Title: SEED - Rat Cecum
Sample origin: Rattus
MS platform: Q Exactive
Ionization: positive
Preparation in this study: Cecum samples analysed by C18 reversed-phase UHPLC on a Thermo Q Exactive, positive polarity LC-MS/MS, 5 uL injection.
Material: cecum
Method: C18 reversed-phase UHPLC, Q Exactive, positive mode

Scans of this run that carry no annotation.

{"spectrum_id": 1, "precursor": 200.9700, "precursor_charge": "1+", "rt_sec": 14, "x": [84.0808, 84.9598, 102.9703, 116.9883, 134.9988, 135.9997, 143.0314, 144.9830, 153.0094, 162.9937, 163.9946, 172.9779, 173.9789, 182.9610, 190.9886, 191.9896, 200.9728], "abundance": [0.03, 0.17, 0.03, 0.03, 0.22, 0.02, 0.04, 0.02, 0.12, 0.22, 0.03, 0.11, 0.01, 0.02, 1.00, 0.12, 0.23]}

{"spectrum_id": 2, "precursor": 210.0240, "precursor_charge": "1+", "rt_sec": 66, "x": [71.0497, 84.9601, 97.9154, 107.0021, 163.0282, 168.9979, 186.0130, 186.9649, 187.0081, 210.0245], "abundance": [0.28, 0.10, 0.06, 0.05, 0.23, 0.07, 0.07, 0.11, 1.00, 0.72]}

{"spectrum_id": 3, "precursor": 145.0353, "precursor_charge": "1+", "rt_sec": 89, "x": [78.9974, 84.9598, 97.0077, 102.9702, 104.0088, 121.9662, 122.0192, 123.0226, 145.0352], "abundance": [0.01, 0.11, 0.08, 0.01, 0.03, 0.06, 1.00, 0.01, 0.01]}

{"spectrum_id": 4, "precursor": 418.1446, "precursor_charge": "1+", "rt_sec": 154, "x": [70.0656, 72.0810, 86.0965, 139.0840, 170.9633, 229.1562, 418.1436], "abundance": [0.10, 0.08, 0.29, 0.16, 0.08, 0.08, 1.00]}

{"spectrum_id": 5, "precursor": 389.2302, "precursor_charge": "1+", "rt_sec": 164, "x": [61.9454, 86.0964, 302.0984, 311.1779, 389.2298], "abundance": [0.05, 0.29, 0.06, 0.07, 1.00]}

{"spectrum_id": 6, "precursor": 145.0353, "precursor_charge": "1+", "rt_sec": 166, "x": [62.9294, 78.9971, 84.9599, 97.0074, 103.9556, 104.0087, 121.9661, 122.0192, 123.0230], "abundance": [0.03, 0.02, 0.06, 0.07, 0.02, 0.02, 0.13, 1.00, 0.01]}

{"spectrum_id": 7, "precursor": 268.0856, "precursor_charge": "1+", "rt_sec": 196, "x": [209.0476, 227.0586, 245.0696, 263.0802], "abundance": [0.06, 0.55, 1.00, 0.46]}

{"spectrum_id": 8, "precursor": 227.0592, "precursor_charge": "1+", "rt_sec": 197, "x": [86.0964, 90.9765, 156.0756, 157.0617, 209.8038, 227.0594], "abundance": [1.00, 0.09, 0.05, 0.05, 0.06, 0.25]}

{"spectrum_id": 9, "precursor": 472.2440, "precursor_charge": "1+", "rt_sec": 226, "x": [59.0498, 104.9450, 124.0767, 131.0710, 131.1435, 180.1018, 181.1036, 303.1714, 347.1615], "abundance": [0.05, 0.03, 0.06, 0.05, 0.04, 1.00, 0.04, 0.21, 0.23]}

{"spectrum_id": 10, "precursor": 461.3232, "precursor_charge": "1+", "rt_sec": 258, "x": [62.0840, 389.2495, 461.3289], "abundance": [0.06, 0.36, 1.00]}

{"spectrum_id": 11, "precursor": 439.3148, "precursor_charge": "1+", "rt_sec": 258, "x": [59.0496, 131.0703, 205.0577, 288.2528, 439.3148], "abundance": [0.25, 0.17, 0.04, 0.05, 1.00]}

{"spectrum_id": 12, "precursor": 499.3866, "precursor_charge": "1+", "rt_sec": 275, "x": [59.0496, 163.8158, 453.2574], "abundance": [0.67, 0.64, 1.00]}

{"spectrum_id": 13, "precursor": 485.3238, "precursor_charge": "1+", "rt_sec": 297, "x": [54.5158, 62.5051, 62.7761, 77.5981, 83.7537, 126.0220, 127.2822, 292.6433, 322.6550, 485.3244], "abundance": [0.05, 0.06, 0.06, 0.06, 0.06, 0.29, 0.06, 0.07, 0.06, 1.00]}

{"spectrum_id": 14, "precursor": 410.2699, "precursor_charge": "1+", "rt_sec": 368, "x": [71.1004, 72.0625, 158.1197, 223.2479, 296.7378, 346.2718, 410.2699], "abundance": [0.05, 0.06, 0.06, 0.06, 0.06, 0.26, 1.00]}

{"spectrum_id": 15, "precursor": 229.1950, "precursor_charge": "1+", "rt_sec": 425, "x": [90.0973, 229.1951], "abundance": [0.06, 1.00]}

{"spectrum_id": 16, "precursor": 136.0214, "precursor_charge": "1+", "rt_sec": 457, "x": [94.9002, 136.0214], "abundance": [0.03, 1.00]}

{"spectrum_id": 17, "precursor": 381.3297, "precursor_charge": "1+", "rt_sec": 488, "x": [74.9066, 129.0481, 145.0426, 338.1204, 381.3300], "abundance": [0.06, 0.08, 0.28, 0.07, 1.00]}

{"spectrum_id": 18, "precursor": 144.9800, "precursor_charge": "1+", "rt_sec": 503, "x": [62.9294, 103.9555, 121.9661, 122.9700, 144.9821], "abundance": [0.19, 0.13, 1.00, 0.01, 0.04]}

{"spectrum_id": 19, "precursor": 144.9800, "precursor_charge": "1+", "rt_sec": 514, "x": [62.9294, 103.9555, 121.9661, 122.9700, 144.9821], "abundance": [0.20, 0.12, 1.00, 0.01, 0.03]}

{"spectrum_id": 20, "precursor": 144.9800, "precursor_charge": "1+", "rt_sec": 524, "x": [62.9294, 80.9394, 103.9555, 121.9661, 122.9699, 144.9820], "abundance": [0.20, 0.01, 0.12, 1.00, 0.01, 0.04]}

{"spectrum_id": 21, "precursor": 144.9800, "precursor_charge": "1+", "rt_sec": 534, "x": [62.9295, 103.9556, 121.9662, 122.9703, 144.9822], "abundance": [0.19, 0.12, 1.00, 0.01, 0.04]}

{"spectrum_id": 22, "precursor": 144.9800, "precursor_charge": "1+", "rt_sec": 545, "x": [62.9295, 103.9556, 121.9662, 122.9704, 144.9822], "abundance": [0.19, 0.13, 1.00, 0.01, 0.03]}

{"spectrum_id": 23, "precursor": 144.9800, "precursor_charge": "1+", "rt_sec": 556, "x": [62.9295, 103.9556, 121.9662, 122.9702, 144.9822], "abundance": [0.18, 0.12, 1.00, 0.01, 0.04]}

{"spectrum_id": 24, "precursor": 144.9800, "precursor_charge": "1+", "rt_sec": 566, "x": [62.9294, 103.9556, 121.9662, 144.9822], "abundance": [0.20, 0.12, 1.00, 0.03]}

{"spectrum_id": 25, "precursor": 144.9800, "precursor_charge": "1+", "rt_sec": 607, "x": [62.9294, 103.9555, 120.9647, 121.9661, 144.9821], "abundance": [0.19, 0.11, 0.01, 1.00, 0.04]}

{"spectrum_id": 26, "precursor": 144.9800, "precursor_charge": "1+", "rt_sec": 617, "x": [62.9295, 103.9556, 121.9662, 122.9700, 144.9821], "abundance": [0.19, 0.12, 1.00, 0.01, 0.03]}

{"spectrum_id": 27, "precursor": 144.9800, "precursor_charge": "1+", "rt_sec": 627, "x": [62.9294, 103.9555, 121.9661, 122.9697, 144.9821], "abundance": [0.19, 0.13, 1.00, 0.01, 0.03]}

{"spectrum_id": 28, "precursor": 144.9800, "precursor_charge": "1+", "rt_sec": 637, "x": [62.9294, 103.9555, 121.9660, 122.9696, 144.9819], "abundance": [0.20, 0.12, 1.00, 0.01, 0.04]}

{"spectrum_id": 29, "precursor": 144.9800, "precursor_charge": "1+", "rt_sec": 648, "x": [62.9294, 80.9395, 103.9555, 121.9661, 122.9697, 144.9820], "abundance": [0.18, 0.01, 0.12, 1.00, 0.02, 0.04]}

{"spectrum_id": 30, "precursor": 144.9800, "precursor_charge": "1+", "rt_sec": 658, "x": [62.9294, 80.9394, 103.9556, 121.9661, 122.9700, 144.9821], "abundance": [0.20, 0.01, 0.11, 1.00, 0.02, 0.04]}

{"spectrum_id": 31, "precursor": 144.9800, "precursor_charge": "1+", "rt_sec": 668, "x": [62.9294, 103.9556, 121.9661, 122.9698, 144.9822], "abundance": [0.20, 0.12, 1.00, 0.01, 0.03]}

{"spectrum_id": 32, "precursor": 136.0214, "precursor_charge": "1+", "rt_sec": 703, "x": [95.0603, 109.0763, 121.0887, 136.0215], "abundance": [0.02, 0.01, 0.05, 1.00]}

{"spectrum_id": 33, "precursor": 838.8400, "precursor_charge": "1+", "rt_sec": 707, "x": [50.9450, 56.9163, 59.0314, 90.9766, 126.0219, 127.1586, 158.9641, 226.9516, 237.7989, 261.8547, 294.9362, 362.9272, 430.9148, 512.3085, 576.3339], "abundance": [0.01, 0.01, 0.01, 0.48, 0.02, 0.02, 0.50, 1.00, 0.02, 0.02, 0.02, 0.11, 0.08, 0.02, 0.02]}
